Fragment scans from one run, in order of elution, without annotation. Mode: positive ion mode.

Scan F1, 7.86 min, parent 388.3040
m/z 275.2760=0.02 314.2434=0.10 326.3173=0.06 334.2423=0.03 335.2580=0.02 340.2476=0.03 352.3057=1.00 353.2807=0.24 368.3163=0.18 369.2894=0.12 370.2874=0.80 371.2800=0.11.

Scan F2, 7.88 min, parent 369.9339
m/z 254.2720=0.02 292.2818=0.03 296.2476=0.07 310.3097=0.03 334.2845=0.09 335.3411=0.03 340.2945=0.35 341.3687=0.14 350.2913=0.72 351.3305=0.15 352.2755=1.00 353.2880=0.22.

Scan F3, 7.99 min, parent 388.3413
m/z 284.1641=0.03 300.2124=0.03 314.2564=0.05 326.2515=0.06 334.2515=0.02 335.2594=0.02 340.2856=0.04 350.3356=0.08 352.3109=1.00 353.3112=0.30 368.3395=0.24 369.2947=0.11 370.2911=0.80 371.2679=0.15.

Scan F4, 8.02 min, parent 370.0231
m/z 181.1029=0.06 241.2626=0.11 271.1961=0.07 273.2121=0.08 291.1949=0.07 325.1545=0.09 326.2846=0.29 334.2545=0.11 335.2164=0.19 340.2728=0.10 350.2856=1.00 351.2835=0.29 352.2747=0.93 353.2216=0.45.

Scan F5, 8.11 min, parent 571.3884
m/z 511.0579=0.31 512.0434=0.12 513.0312=0.04 538.9932=0.18 540.0488=0.07 540.9970=0.07 541.9951=0.03 555.9827=1.00 556.9626=0.33 557.9816=0.06.

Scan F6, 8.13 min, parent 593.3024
m/z 232.1155=0.15 533.0525=0.17 534.0126=0.20 546.9914=0.62 548.0300=0.23 561.0151=0.24 561.9835=0.79 562.9501=0.73 563.9946=0.22 565.0178=1.00 566.0094=0.27 573.2539=0.15 577.2330=0.24 577.9204=0.30.

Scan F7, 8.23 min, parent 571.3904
m/z 510.9872=0.27 512.0275=0.11 538.9567=0.14 540.0181=0.05 541.0225=0.07 541.9761=0.03 555.9688=1.00 556.9592=0.29 558.0205=0.09.

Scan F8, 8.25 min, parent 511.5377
m/z 214.1130=0.52 215.0872=0.09 232.0721=0.06 285.1207=0.02 400.1935=0.08 493.2816=0.10 494.2314=1.00 495.2455=0.25 496.2164=0.03.

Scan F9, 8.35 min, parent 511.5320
m/z 185.1518=0.04 197.0883=0.04 214.0983=0.71 215.0867=0.09 232.0750=0.11 365.1711=0.04 381.2756=0.04 383.2391=0.05 400.1037=0.03 400.3159=0.03 482.9951=0.03 493.3663=0.06 494.2387=1.00 495.2764=0.34.

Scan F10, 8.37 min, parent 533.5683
m/z 274.2024=0.06 301.1797=0.05 372.3409=0.06 386.2624=0.14 387.2401=0.58 388.2249=0.12 405.2430=0.86 406.2477=0.22 470.1561=0.05 472.3481=0.06 488.2781=1.00 489.2937=0.32 516.2830=0.88 517.2755=0.27.

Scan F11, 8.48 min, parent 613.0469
m/z 354.2564=0.14 381.2589=0.12 390.1542=0.13 407.1847=0.24 466.3331=0.16 467.3174=0.51 468.3041=0.13 485.2650=0.82 486.2455=0.24 568.3123=1.00 569.2731=0.31 594.2633=0.09 596.2699=0.94 597.2398=0.25.

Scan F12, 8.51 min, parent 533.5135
m/z 275.1045=0.15 320.1482=0.09 386.2037=0.19 387.1948=0.48 405.2353=0.95 406.2774=0.11 488.2477=1.00 489.2518=0.37 490.2400=0.10 500.2983=0.32 501.3084=0.11 514.3104=0.12 516.2450=0.81 517.2361=0.25.

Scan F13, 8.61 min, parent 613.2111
m/z 354.2963=0.13 362.1035=0.07 381.2530=0.14 390.1313=0.16 407.2037=0.30 466.2605=0.17 467.2656=0.52 468.3090=0.09 485.2530=0.93 486.2692=0.23 568.2579=1.00 569.3216=0.38 596.2534=0.95 597.2490=0.34.

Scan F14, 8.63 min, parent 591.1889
m/z 214.0975=0.19 215.1095=0.14 232.0985=0.68 233.1417=0.51 332.1611=0.09 360.2242=0.52 394.1344=0.12 445.2616=0.18 453.0555=0.11 461.1868=0.10 572.1257=0.11 573.1965=0.33 574.2633=1.00 575.2563=0.26.

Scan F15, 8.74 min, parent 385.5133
m/z 201.1429=0.07 239.1595=0.07 241.1753=0.08 253.1245=0.12 255.1440=0.13 259.0778=0.08 273.1674=0.09 291.1700=0.07 309.1730=0.07 327.1210=0.06 349.2164=0.18 355.2834=0.13 367.2291=1.00 368.2563=0.21.

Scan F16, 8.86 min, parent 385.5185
m/z 159.1486=0.05 241.1085=0.12 243.1602=0.05 253.1656=0.10 255.1039=0.11 259.1490=0.07 271.1528=0.07 273.1769=0.08 309.2302=0.06 349.2431=0.22 350.2094=0.06 355.2184=0.11 367.2375=1.00 368.2229=0.27.

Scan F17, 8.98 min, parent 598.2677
m/z 539.0416=0.06 551.9746=0.08 552.9865=0.07 555.0043=0.76 555.9875=0.54 566.9960=0.06 567.9371=0.15 568.9944=1.00 569.9568=0.79 570.9883=0.16 579.9575=0.10 580.9651=0.08 582.9494=0.08 583.9988=0.16.

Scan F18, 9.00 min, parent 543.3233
m/z 243.0120=0.24 272.0384=1.00 444.0461=0.28 457.1098=0.30 458.0522=0.28 459.0667=0.24 469.9892=0.61 484.0669=0.31 485.0392=0.51 486.0622=0.26 496.9976=0.31 511.0733=0.46 524.0677=0.25 525.0183=0.49.

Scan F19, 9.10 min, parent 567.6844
m/z 214.1115=0.24 215.0596=0.13 232.0599=0.32 303.1117=0.04 318.2386=1.00 319.2209=0.18 336.2047=0.09 354.1956=0.04 369.1474=0.05 421.2388=0.08 549.3094=0.15 550.2764=0.65 551.2789=0.15 552.3671=0.05.

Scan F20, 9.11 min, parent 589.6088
m/z 330.1940=0.16 357.2180=0.11 404.1809=0.09 421.1707=0.14 442.3114=0.18 443.2960=0.46 444.2834=0.13 461.3191=0.80 462.2481=0.25 544.2979=1.00 545.3025=0.31 546.3369=0.10 572.2708=0.68 573.2538=0.28.

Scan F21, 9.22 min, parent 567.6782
m/z 214.0782=0.13 215.0925=0.08 232.0815=0.13 318.2437=1.00 319.2473=0.19 320.2669=0.04 336.2244=0.07 421.1608=0.09 439.2137=0.05 466.3319=0.03 532.1987=0.03 549.3674=0.08 550.2855=0.69 551.2985=0.21.

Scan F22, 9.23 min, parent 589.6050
m/z 330.2827=0.13 357.2278=0.10 358.2208=0.10 421.2426=0.13 442.2912=0.19 443.2967=0.48 444.3459=0.13 461.2968=0.75 462.2322=0.21 544.3180=0.98 545.3422=0.26 571.2815=0.13 572.2677=1.00 573.2437=0.22.

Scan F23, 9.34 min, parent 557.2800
m/z 214.1350=0.07 485.3061=0.12 486.3253=0.04 511.0945=0.02 513.0111=0.07 525.0198=0.34 526.0204=0.30 527.0173=0.10 539.0381=1.00 540.0066=0.31 541.0175=0.07 555.1850=0.05.

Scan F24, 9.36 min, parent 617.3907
m/z 471.3259=0.13 489.2692=0.17 554.9636=0.49 559.0310=0.20 571.9381=0.09 572.3323=0.25 573.2645=0.09 586.9989=1.00 588.9514=0.08 598.2836=0.25 599.2687=0.31 600.2657=0.58 601.3182=0.14 603.9825=0.86.

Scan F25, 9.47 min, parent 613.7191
m/z 325.1231=0.13 354.2354=0.10 399.3304=0.07 421.1812=0.12 466.2371=0.13 467.2991=0.37 468.2438=0.08 485.2630=0.72 486.2725=0.14 568.2958=0.77 569.3490=0.19 595.2562=0.07 596.2686=1.00 597.1947=0.32.

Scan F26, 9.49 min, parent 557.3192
m/z 273.0099=0.05 499.0822=0.05 511.0251=0.05 513.1205=0.03 513.9932=0.03 525.0217=0.44 526.0100=0.29 527.0026=0.19 538.2002=0.03 539.0024=1.00 539.9995=0.29 541.0366=0.06 542.0213=0.08 555.2447=0.14.

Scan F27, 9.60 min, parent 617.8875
m/z 232.0751=0.66 261.2079=0.40 317.2702=0.27 335.2538=0.17 370.2376=0.15 386.1690=0.27 388.2595=0.36 451.1714=0.13 453.2805=0.15 471.2720=0.26 599.2844=0.26 600.3096=1.00 601.3099=0.49 602.2407=0.56.

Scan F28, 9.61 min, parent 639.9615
m/z 382.2767=0.20 407.1536=0.19 493.2903=0.29 494.2618=0.27 495.2986=0.60 511.2931=0.40 512.3217=0.18 513.2821=0.82 514.3009=0.21 594.3387=0.50 596.3149=1.00 597.3086=0.26 622.2986=0.50 624.3506=0.62.

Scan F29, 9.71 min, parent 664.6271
m/z 533.2723=0.04 549.2809=0.06 551.3292=0.03 620.2762=0.04 646.2993=1.00 647.2589=0.42 648.2682=0.11.

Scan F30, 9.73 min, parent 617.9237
m/z 232.0164=0.47 261.1927=0.22 317.2566=0.20 386.2284=0.52 387.2334=0.18 388.2946=0.15 471.3028=0.23 488.2733=0.12 489.3629=0.15 573.3152=0.18 599.3214=0.44 600.2494=1.00 601.2112=0.31 602.2928=0.18.

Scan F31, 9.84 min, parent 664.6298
m/z 533.2590=0.05 549.3033=0.04 551.2900=0.04 553.2227=0.15 606.2594=0.11 607.2599=0.06 608.3428=0.03 620.3582=0.03 646.2901=1.00 647.2317=0.36 648.2615=0.07.

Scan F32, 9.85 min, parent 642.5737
m/z 196.1316=0.13 210.0315=0.05 214.1588=0.05 495.3929=0.05 513.3015=0.06 530.3390=0.06 542.2556=0.22 543.2476=0.05 570.2833=0.07 596.3295=0.16 598.2734=0.13 624.2841=1.00 625.3504=0.16 626.3158=0.05.

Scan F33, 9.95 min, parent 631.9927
m/z 214.0776=0.23 232.1553=0.55 275.1926=0.55 283.0927=0.14 313.2960=0.15 331.2003=0.24 374.2516=0.14 400.3722=0.19 402.3174=0.23 467.1879=0.14 613.3696=0.44 614.3333=1.00 615.3298=0.18 616.3289=0.36.

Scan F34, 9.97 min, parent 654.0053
m/z 396.2198=0.21 507.2471=0.20 508.2678=0.24 509.3389=0.54 511.2687=0.25 525.3241=0.50 527.3099=1.00 608.3180=0.47 609.2692=0.21 610.3638=0.96 611.3383=0.28 636.2638=0.71 637.2213=0.19 638.3179=0.67.

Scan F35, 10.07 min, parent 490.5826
m/z 230.0169=0.03 274.0193=0.03 292.0587=0.06 298.1006=0.03 316.1905=0.03 436.2929=0.17 437.2785=0.02 454.2904=0.81 455.3014=0.32 456.2965=0.03 472.2788=1.00 473.2749=0.34 474.1823=0.04.

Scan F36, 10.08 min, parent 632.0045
m/z 232.1108=0.37 275.2347=0.26 349.3203=0.16 376.3164=0.11 400.1661=0.16 485.2861=0.11 502.2359=0.10 568.1893=0.10 569.2423=0.08 587.2466=0.10 613.3146=0.32 614.2883=1.00 615.2094=0.17 616.3062=0.18.

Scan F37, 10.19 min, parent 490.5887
m/z 256.0715=0.04 292.0509=0.04 436.3006=0.13 437.2667=0.05 454.2640=0.78 455.2713=0.29 456.3204=0.06 472.2930=1.00 473.2705=0.30 474.2747=0.03.

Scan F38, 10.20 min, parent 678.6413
m/z 508.1902=0.02 563.2567=0.07 565.2987=0.06 567.2993=0.03 620.2523=0.37 621.2871=0.08 634.2133=0.03 659.3727=0.03 660.3164=1.00 661.2557=0.40 662.2643=0.08.

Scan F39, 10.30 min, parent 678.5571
m/z 232.0854=0.08 533.3098=0.10 551.2715=0.12 565.2839=0.07 620.2752=0.41 621.2634=0.14 634.3324=0.20 635.3320=0.08 641.3784=0.08 658.3781=0.48 659.4146=0.60 660.3165=1.00 661.2883=0.36 662.3098=0.22.

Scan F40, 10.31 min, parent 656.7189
m/z 214.0894=0.17 232.1591=0.28 301.2502=0.42 357.2975=0.23 361.1195=0.18 375.2546=0.15 426.2702=0.33 511.3123=0.24 584.2668=0.27 598.2408=0.21 612.3051=0.22 638.3055=0.64 639.3517=0.58 640.2966=1.00.

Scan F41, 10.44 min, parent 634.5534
m/z 308.1010=0.17 314.3079=0.19 322.1818=0.15 336.1327=0.68 421.2148=0.45 435.2330=0.25 449.1610=1.00 450.1927=0.23 463.1845=0.16 521.2578=0.94 522.2424=0.22 535.2217=0.29 549.2583=0.60 562.2574=0.18.

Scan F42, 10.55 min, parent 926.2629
m/z 314.0653=0.03 399.1949=0.07 427.1923=0.04 445.2038=0.03 499.1793=0.12 500.1467=0.02 584.2919=0.09 612.2529=1.00 613.3146=0.23.

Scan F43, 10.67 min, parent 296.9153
m/z 111.1301=1.00 113.0790=0.03 125.1636=0.79 135.0522=0.11 139.1243=0.05 167.2082=0.06 175.1146=0.04 240.1842=0.12 254.1952=0.52.

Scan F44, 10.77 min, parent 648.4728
m/z 218.1514=0.13 322.1458=0.41 323.1522=0.09 336.1471=0.84 337.1481=0.19 354.1591=0.10 435.2118=0.43 449.2545=0.20 463.2099=0.28 521.2886=0.09 535.2384=1.00 536.2371=0.24 549.2654=0.50 550.2927=0.14.

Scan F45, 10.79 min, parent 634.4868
m/z 218.0847=0.06 308.1150=0.29 322.1453=0.08 336.1893=0.38 384.2450=0.08 421.2410=0.24 449.2195=0.22 507.2197=0.12 521.2675=1.00 522.2156=0.22 549.2391=0.19 617.3287=0.24 626.3190=1.00 627.2977=0.36.

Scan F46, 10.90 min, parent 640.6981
m/z 186.0801=0.07 196.1225=1.00 197.0795=0.12 214.0890=0.43 314.1893=0.05 398.6558=0.02 427.2637=0.24 428.2314=0.07 445.1580=0.05 527.2325=0.31 528.2783=0.13 529.3303=0.04 612.2862=0.11 622.0997=0.02.

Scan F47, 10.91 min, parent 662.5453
m/z 218.0500=0.11 336.1182=1.00 337.1062=0.19 338.1379=0.07 354.1244=0.05 354.9921=0.02 449.2297=0.32 450.2730=0.05 549.2676=0.92 550.2635=0.20 551.2001=0.04 619.2717=0.02.

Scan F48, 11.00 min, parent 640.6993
m/z 186.0986=0.08 196.1229=1.00 197.0986=0.11 214.1053=0.54 215.1322=0.04 314.1542=0.04 315.0652=0.03 427.2404=0.33 445.2227=0.03 527.2407=0.43 528.2570=0.15 529.2169=0.04 612.3467=0.17 613.3715=0.05.

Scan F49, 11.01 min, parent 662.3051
m/z 218.1268=0.21 232.1367=0.06 236.1240=0.04 303.3057=0.05 336.1257=1.00 337.1310=0.20 354.1443=0.12 449.2202=0.42 450.2513=0.06 514.3550=0.04 549.2482=0.91 550.2637=0.18 642.4194=0.08 643.3431=0.24.

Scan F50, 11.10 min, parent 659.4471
m/z 232.1066=0.02 303.2400=0.06 336.1447=0.03 377.2725=0.03 640.3519=1.00 641.2874=0.65 642.3143=0.28 643.3603=0.06.

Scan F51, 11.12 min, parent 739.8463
m/z 370.8972=0.78 481.2388=0.68 499.1873=0.98 507.3985=0.14 525.9923=0.13 555.5856=0.16 574.5216=0.13 576.5647=0.74 609.1780=0.22 639.6642=0.29 640.1189=0.26 640.3671=1.00 641.2721=0.21 641.4944=0.34.

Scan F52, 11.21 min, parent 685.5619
m/z 196.1082=0.16 197.0926=0.03 214.0975=0.06 399.2259=0.02 427.2596=0.03 527.2637=0.06 612.4057=0.03 612.9451=0.02 639.4901=0.03 640.3076=1.00 641.3255=0.28 654.2720=0.13 655.3500=0.02 671.4395=0.02.

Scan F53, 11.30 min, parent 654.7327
m/z 196.1220=0.68 197.1310=0.11 210.0978=1.00 211.1876=0.11 214.1110=0.42 228.1389=0.27 314.1335=0.12 441.2607=0.26 442.2852=0.09 527.2650=0.27 541.2933=0.29 542.2727=0.08 626.3142=0.21 627.3498=0.07.

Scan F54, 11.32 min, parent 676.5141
m/z 218.0904=0.17 232.1079=0.08 336.1575=1.00 337.1199=0.15 350.1750=0.48 351.1578=0.11 354.1439=0.08 368.1974=0.06 449.2107=0.15 463.2126=0.25 549.2865=0.44 550.2335=0.11 563.2499=0.93 564.2960=0.20.

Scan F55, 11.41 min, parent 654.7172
m/z 196.1053=0.89 197.1174=0.10 210.1319=1.00 211.1604=0.11 214.0943=0.58 228.1161=0.24 314.1232=0.08 427.2284=0.19 441.3011=0.28 527.2571=0.32 528.3217=0.11 541.3207=0.33 542.2964=0.09 626.3448=0.19.

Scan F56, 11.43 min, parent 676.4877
m/z 218.0707=0.11 232.1217=0.09 336.1412=1.00 337.1195=0.14 350.1601=0.56 351.1394=0.07 354.1481=0.08 368.1701=0.07 449.2491=0.17 450.2599=0.06 463.2393=0.27 549.2454=0.33 563.2859=0.81 564.2366=0.25.

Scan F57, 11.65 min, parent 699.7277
m/z 196.1417=0.08 210.0479=0.10 210.2045=0.03 214.0654=0.10 441.1683=0.04 445.0878=0.03 527.1910=0.03 625.9308=0.03 654.3566=1.00 655.3458=0.31 656.2215=0.05 668.1037=0.03 668.4036=0.03 669.3234=0.02.

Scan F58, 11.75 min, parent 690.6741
m/z 232.1007=0.18 250.0863=0.07 336.1484=0.54 337.1322=0.09 350.1834=0.98 351.1464=0.21 368.1710=0.10 463.2490=0.21 464.1952=0.07 477.2105=0.17 563.2691=1.00 564.2426=0.24 577.2682=0.56 578.2684=0.15.

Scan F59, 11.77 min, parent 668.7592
m/z 196.0883=0.11 200.1705=0.05 210.1124=1.00 211.1114=0.13 214.0664=0.13 228.1067=0.36 328.2292=0.05 441.2043=0.14 442.1830=0.05 456.0089=0.03 541.2554=0.26 542.2162=0.06 555.2860=0.12 640.2778=0.06.

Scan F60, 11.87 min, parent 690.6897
m/z 232.0853=0.15 250.1292=0.04 336.1392=0.43 337.1105=0.06 350.1431=1.00 351.1398=0.16 368.2040=0.09 463.2386=0.24 464.2252=0.07 477.2665=0.16 563.2570=0.79 564.2589=0.28 577.2513=0.37 578.2740=0.14.

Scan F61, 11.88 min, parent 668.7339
m/z 196.0959=0.23 200.0664=0.06 210.1448=1.00 211.1136=0.19 214.0792=0.13 228.1404=0.45 229.1712=0.03 441.3029=0.12 442.2925=0.12 455.2663=0.06 541.2570=0.40 542.2310=0.06 555.3137=0.17 640.3427=0.12.

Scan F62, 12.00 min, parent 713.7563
m/z 210.1063=0.19 211.1208=0.03 214.1147=0.03 228.1100=0.04 455.3221=0.02 541.2724=0.05 640.3713=0.02 668.3626=1.00 669.3603=0.26 670.3705=0.03.

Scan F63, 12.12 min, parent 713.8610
m/z 210.1623=0.19 211.1185=0.03 228.0947=0.07 441.2446=0.03 442.2199=0.03 541.2609=0.05 542.2825=0.02 640.3163=0.02 668.3707=1.00 669.3466=0.31 670.3366=0.04.

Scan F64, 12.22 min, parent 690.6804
m/z 218.1362=0.07 232.1212=0.17 336.1447=0.46 337.1683=0.08 350.1602=1.00 351.1459=0.21 354.1550=0.06 368.1721=0.10 463.2482=0.27 477.2798=0.11 563.2783=0.74 564.2632=0.19 577.2598=0.48 578.2762=0.12.

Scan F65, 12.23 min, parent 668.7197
m/z 196.1247=0.22 200.0598=0.08 210.1376=1.00 211.1421=0.13 214.0968=0.12 228.1152=0.39 314.1352=0.03 441.2260=0.24 455.2021=0.10 459.2325=0.05 541.2887=0.39 542.3190=0.10 555.3221=0.13 640.3930=0.08.

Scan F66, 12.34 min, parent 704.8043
m/z 232.1148=0.12 233.0823=0.03 250.1020=0.04 350.1841=0.88 351.2041=0.18 352.1531=0.03 368.1971=0.09 369.1983=0.03 477.2713=0.35 478.2840=0.08 577.2821=1.00 578.2425=0.23 579.2396=0.04.

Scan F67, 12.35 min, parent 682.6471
m/z 200.1656=0.05 210.1474=1.00 211.1439=0.10 228.1430=0.45 328.1626=0.05 455.2737=0.19 456.2751=0.04 473.2001=0.03 555.3263=0.33 556.3047=0.12 654.3579=0.07 676.3880=0.21 677.3629=0.16 678.3261=0.04.

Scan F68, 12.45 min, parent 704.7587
m/z 210.1108=0.03 232.1362=0.16 233.0054=0.02 250.1549=0.04 350.1523=1.00 351.1591=0.20 368.1588=0.10 477.2568=0.23 478.2966=0.03 495.2561=0.07 577.2936=0.99 578.2715=0.25 579.2222=0.03.

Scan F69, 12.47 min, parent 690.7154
m/z 210.1597=0.10 232.1483=0.10 336.1647=0.46 350.1600=1.00 351.1800=0.13 368.0782=0.08 463.2216=0.29 477.2592=0.12 563.2767=0.86 564.2623=0.15 577.2899=0.65 578.2527=0.09 682.3809=0.88 683.4291=0.25.

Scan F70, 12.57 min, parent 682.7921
m/z 200.1135=0.09 210.1265=1.00 211.1290=0.08 228.0931=0.34 229.1342=0.04 328.1833=0.07 428.2111=0.03 455.2741=0.22 456.2387=0.05 473.2639=0.04 555.2765=0.36 556.2814=0.09 654.3834=0.05 677.3777=0.03.

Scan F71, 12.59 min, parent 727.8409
m/z 210.1440=0.22 211.1363=0.03 228.1705=0.10 455.2283=0.05 473.1980=0.03 555.2889=0.07 556.3269=0.03 654.4130=0.03 681.6174=0.02 682.3924=1.00 683.3203=0.33 684.3501=0.05.

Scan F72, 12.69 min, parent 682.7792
m/z 200.1115=0.06 210.1347=1.00 211.1376=0.14 228.1030=0.44 229.0958=0.04 328.2121=0.05 428.2339=0.03 455.3052=0.19 456.2862=0.06 555.2810=0.35 556.3213=0.09 654.3566=0.06 677.2916=0.04.

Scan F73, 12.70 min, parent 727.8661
m/z 210.1442=0.30 211.1467=0.02 228.1346=0.09 455.2956=0.08 456.2495=0.03 555.3384=0.09 556.2564=0.02 654.3974=0.03 682.3781=1.00 683.3113=0.36 684.3398=0.07.

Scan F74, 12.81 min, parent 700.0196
m/z 210.1064=0.03 654.3030=0.02 682.3895=1.00 683.3172=0.38 684.3812=0.06.

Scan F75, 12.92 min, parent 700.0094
m/z 210.1346=0.04 654.3672=0.04 682.3950=1.00 683.3239=0.41 684.3593=0.04.

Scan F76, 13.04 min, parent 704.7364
m/z 210.0988=0.04 232.0794=0.14 250.1660=0.03 350.1609=0.90 351.1898=0.20 352.0933=0.04 368.1734=0.12 369.1664=0.02 477.2438=0.25 478.2683=0.04 495.2677=0.03 577.2771=1.00 578.2361=0.17 579.2812=0.03.

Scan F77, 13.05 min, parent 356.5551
m/z 297.3376=0.10 338.3090=1.00 339.3228=0.23.

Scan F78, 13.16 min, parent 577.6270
m/z 210.1189=0.09 232.1025=0.27 249.1577=0.04 251.1038=0.08 321.2151=0.07 324.2115=0.05 349.2001=0.49 350.1459=0.04 364.1420=0.06 365.1403=0.15 417.1834=0.04 463.2018=1.00 464.2834=0.24 492.1992=0.06.

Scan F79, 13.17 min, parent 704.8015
m/z 210.1599=0.02 232.1717=0.15 250.0025=0.03 350.1740=0.99 351.1386=0.19 352.1526=0.04 368.1449=0.11 477.2389=0.24 478.2635=0.08 577.2759=1.00 578.2633=0.26 579.2042=0.02.

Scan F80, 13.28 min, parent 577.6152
m/z 210.1764=0.11 232.1201=0.26 251.1358=0.10 269.0589=0.04 321.1427=0.07 349.1655=0.37 350.1690=0.08 364.1365=0.06 365.1853=0.18 463.2389=1.00 464.2615=0.33 492.2449=0.04 558.4248=0.05 560.4235=0.05.

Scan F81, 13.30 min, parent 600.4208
m/z 210.1368=1.00 211.1287=0.12 285.0513=0.41 286.0085=0.10 302.0177=0.15 314.3040=0.09 486.2854=0.07 554.4196=0.06 555.2476=0.11 580.3731=0.15 581.3690=0.09 582.3680=0.12 583.3812=0.06 584.3503=0.06.

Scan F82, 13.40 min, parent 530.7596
m/z 234.1999=0.06 296.3400=1.00 297.3374=0.26 378.3234=0.05 403.3776=0.02 496.4767=0.03 512.4623=0.24 513.4166=0.08 514.4668=0.44.

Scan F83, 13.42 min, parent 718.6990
m/z 232.1029=0.07 246.1168=0.11 350.1774=0.34 351.1975=0.06 364.1882=0.85 365.1958=0.21 368.1706=0.05 382.1982=0.05 477.2716=0.08 491.3010=0.21 492.2798=0.05 591.2946=1.00 592.2535=0.26 593.2989=0.06.

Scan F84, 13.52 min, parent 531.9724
m/z 296.3205=0.24 297.2679=0.04 324.3761=0.02 512.5090=0.05 514.4738=1.00 515.4806=0.36.

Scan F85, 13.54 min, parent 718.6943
m/z 232.0984=0.09 246.1139=0.06 350.1595=0.22 351.1142=0.05 364.1818=0.69 365.1525=0.11 382.1920=0.06 477.1060=0.06 491.2671=0.16 576.5146=0.04 591.2842=1.00 592.2465=0.20 699.4505=0.04 702.5549=0.05.

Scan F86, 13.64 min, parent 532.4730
m/z 296.3260=0.31 297.3461=0.08 378.4019=0.05 484.4710=0.03 496.5381=0.03 512.4580=0.09 513.5291=0.06 514.5062=1.00 515.4999=0.42 516.4514=0.10 516.5853=0.03.

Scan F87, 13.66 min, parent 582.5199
m/z 243.0160=0.12 244.0099=0.02 286.0309=1.00 287.0100=0.18 288.0155=0.02 565.3737=0.04 566.3421=0.02.

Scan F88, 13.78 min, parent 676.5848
m/z 218.1096=0.18 232.1254=0.10 336.1530=0.88 337.1820=0.14 350.1757=0.41 351.1776=0.08 354.1193=0.07 449.2095=0.14 463.2365=0.25 464.2930=0.10 549.2691=0.40 550.2269=0.11 563.2393=1.00 564.2321=0.19.

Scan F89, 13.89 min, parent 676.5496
m/z 218.0746=0.06 232.0948=0.07 336.1290=0.84 337.1571=0.17 350.1606=0.51 351.0862=0.05 354.1405=0.13 449.2419=0.14 463.2182=0.26 464.2499=0.07 549.2455=0.41 550.2342=0.14 563.2568=1.00 564.2924=0.23.

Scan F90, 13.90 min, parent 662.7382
m/z 218.0722=0.11 219.1330=0.03 336.1440=0.75 337.1613=0.20 354.1496=0.09 449.2460=0.30 450.2319=0.07 467.1865=0.02 549.2559=1.00 550.2009=0.18 551.1882=0.04 643.5008=0.02.

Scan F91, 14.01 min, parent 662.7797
m/z 218.1043=0.13 236.1048=0.03 322.1292=0.02 336.1537=0.82 337.1153=0.21 338.1536=0.03 354.1620=0.11 449.2205=0.32 450.2849=0.05 549.2474=1.00 550.2503=0.27 551.3044=0.08 552.2866=0.02 646.4898=0.03.

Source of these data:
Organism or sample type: Fungi
Mass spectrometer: amaZon X
Preparation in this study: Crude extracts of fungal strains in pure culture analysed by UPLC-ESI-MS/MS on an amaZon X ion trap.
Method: UPLC-ESI-MS/MS, amaZon X
Setting: root endosphere isolate
Material: crude extract of pure fungal culture
Project: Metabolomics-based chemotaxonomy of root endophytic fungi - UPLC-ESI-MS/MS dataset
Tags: Endophytes, Fungi
